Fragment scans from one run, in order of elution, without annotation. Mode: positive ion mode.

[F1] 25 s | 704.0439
<mz>582.0178 602.0183 644.0106 645.0164</mz>
<intensity>0.05 0.08 1.00 0.11</intensity>

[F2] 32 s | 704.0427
<mz>602.0221 643.9482 644.0103 645.0156</mz>
<intensity>0.09 0.06 1.00 0.27</intensity>

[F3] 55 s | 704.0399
<mz>602.0233 644.0120 645.0151 646.0060</mz>
<intensity>0.10 1.00 0.20 0.05</intensity>

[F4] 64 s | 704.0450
<mz>602.0272 644.0128 645.0166</mz>
<intensity>0.10 1.00 0.12</intensity>

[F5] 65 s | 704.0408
<mz>157.0580 602.0247 644.0103 645.0137 646.0214</mz>
<intensity>0.06 0.05 1.00 0.15 0.04</intensity>

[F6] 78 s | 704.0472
<mz>582.0210 602.0267 643.9133 644.0122 645.0207</mz>
<intensity>0.04 0.11 0.05 1.00 0.12</intensity>

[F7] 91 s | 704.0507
<mz>602.0261 644.0111 645.0139 646.0184</mz>
<intensity>0.15 1.00 0.16 0.05</intensity>

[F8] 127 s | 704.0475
<mz>602.0242 644.0098 645.0095 646.0121 685.9713</mz>
<intensity>0.14 1.00 0.15 0.07 0.05</intensity>

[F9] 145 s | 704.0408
<mz>602.0267 644.0104 645.0173 685.9781</mz>
<intensity>0.10 1.00 0.15 0.05</intensity>

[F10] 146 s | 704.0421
<mz>602.0239 622.0223 644.0118 645.0139</mz>
<intensity>0.20 0.05 1.00 0.11</intensity>

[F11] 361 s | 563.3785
<mz>563.3759</mz>
<intensity>1.00</intensity>

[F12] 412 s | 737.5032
<mz>737.5053</mz>
<intensity>1.00</intensity>

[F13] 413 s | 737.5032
<mz>737.5035</mz>
<intensity>1.00</intensity>

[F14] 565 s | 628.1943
<mz>73.0474 91.0583 149.0423 167.0547 207.0278 223.0630 224.0633 225.0440 267.0002 281.0490 282.0517 285.0086 286.0102 287.0066 297.0796 298.0809 299.0605 300.0607 301.0604 302.0603 303.0184 341.0199 342.0154 355.0697 356.0698 357.0681 358.0667 359.0265 360.0294 361.0273 371.1038 372.1001 373.0872 429.0890 430.0857 625.0415</mz>
<intensity>0.07 0.06 0.05 0.10 0.04 0.56 0.11 0.17 0.05 0.12 0.03 0.33 0.09 0.08 0.08 0.03 0.47 0.16 0.09 0.03 0.06 0.05 0.03 1.00 0.35 0.19 0.05 0.27 0.08 0.04 0.27 0.14 0.08 0.11 0.04 0.03</intensity>

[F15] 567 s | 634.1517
<mz>73.0466 91.0567 167.0543 223.0614 224.0645 225.0599 226.0432 227.0409 228.0385 268.9984 285.0125 286.0072 287.0056 288.0079 299.0625 300.0674 301.0587 302.0589 303.0524 305.0172 344.0222 355.0728 356.0711 357.0673 358.0685 359.0642 360.0233 361.0259 362.0314 363.0214 372.1037 373.0992 374.0994 375.0863 433.0823 634.1516</mz>
<intensity>0.09 0.09 0.11 0.24 0.29 0.36 0.17 0.08 0.10 0.08 0.19 0.22 0.33 0.22 0.34 0.19 0.35 0.22 0.08 0.08 0.08 0.20 0.41 0.85 0.59 0.31 0.08 0.32 0.26 0.09 0.07 0.14 0.16 0.08 0.09 1.00</intensity>

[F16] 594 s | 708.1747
<mz>223.0639 224.0624 225.0438 283.0533 284.8229 285.0089 286.0065 287.0092 288.0059 298.0832 299.0765 300.0612 301.0632 302.0594 355.0674 356.0706 357.0666 358.0704 359.0211 359.0676 360.0310 361.0287 362.0256 372.1019 373.0990 374.0981 375.0989 430.0928 431.0928 432.0858 708.1702</mz>
<intensity>0.10 0.09 0.14 0.07 0.08 0.09 0.10 0.08 0.07 0.09 0.11 0.12 0.16 0.12 0.17 0.28 0.27 0.27 0.08 0.09 0.07 0.10 0.13 0.07 0.15 0.10 0.08 0.06 0.09 0.10 1.00</intensity>

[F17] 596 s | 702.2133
<mz>73.0458 91.0577 149.0442 167.0531 223.0629 224.0631 225.0412 239.0952 266.9982 281.0509 282.0500 285.0082 286.0088 287.0074 297.0822 299.0606 300.0609 301.0568 303.0214 341.0157 355.0696 356.0684 357.0710 358.0682 359.0286 360.0278 361.0251 371.1007 372.1035 373.0839 429.0879 430.0908 431.0900 445.1142 446.1190 698.9523</mz>
<intensity>0.05 0.06 0.03 0.06 0.56 0.08 0.15 0.04 0.08 0.10 0.04 0.30 0.07 0.03 0.10 0.57 0.19 0.06 0.04 0.07 1.00 0.31 0.23 0.04 0.42 0.12 0.08 0.26 0.13 0.06 0.23 0.09 0.06 0.05 0.04 0.04</intensity>

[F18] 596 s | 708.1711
<mz>167.0548 223.0621 224.0646 225.0564 226.0485 284.8128 285.0101 286.0097 299.0621 300.0638 301.0564 302.0553 355.0717 356.0683 357.0688 358.0680 359.0323 359.0598 361.0239 362.0256 371.0955 373.0877 708.1697</mz>
<intensity>0.07 0.13 0.15 0.10 0.08 0.09 0.13 0.09 0.17 0.10 0.16 0.07 0.22 0.21 0.43 0.31 0.09 0.13 0.13 0.15 0.08 0.11 1.00</intensity>

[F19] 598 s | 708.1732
<mz>73.0474 223.0639 225.0608 284.8128 285.0084 286.0102 287.0100 299.0616 301.0612 302.0576 355.0680 356.0696 357.0686 358.0646 359.0351 360.0286 361.0323 373.0935 374.1004 430.0883 431.0951 432.0900 705.4824 708.1709</mz>
<intensity>0.09 0.15 0.08 0.11 0.10 0.11 0.13 0.18 0.23 0.08 0.23 0.27 0.39 0.24 0.10 0.19 0.11 0.11 0.08 0.12 0.08 0.16 0.08 1.00</intensity>

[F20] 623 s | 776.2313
<mz>73.0475 91.0563 149.0441 167.0544 223.0630 224.0643 225.0432 239.0961 266.9988 281.0511 285.0087 286.0082 287.0108 297.0816 299.0612 300.0609 301.0609 341.0136 355.0699 356.0703 357.0677 358.0698 359.0287 360.0293 361.0254 371.1012 372.1003 373.0910 415.0376 429.0889 430.0905 431.0876 432.0869 445.1192 446.1207 503.1051</mz>
<intensity>0.06 0.04 0.07 0.10 0.35 0.07 0.13 0.04 0.05 0.11 0.24 0.06 0.04 0.11 0.54 0.14 0.06 0.04 1.00 0.36 0.20 0.03 0.40 0.13 0.07 0.35 0.13 0.09 0.06 0.27 0.12 0.08 0.03 0.11 0.04 0.04</intensity>

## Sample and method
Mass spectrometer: impact
Sample: run type: blank; method: C18 reversed-phase UHPLC, positive mode, Bruker maXis Impact
Keywords: GNPS, Metabolomics
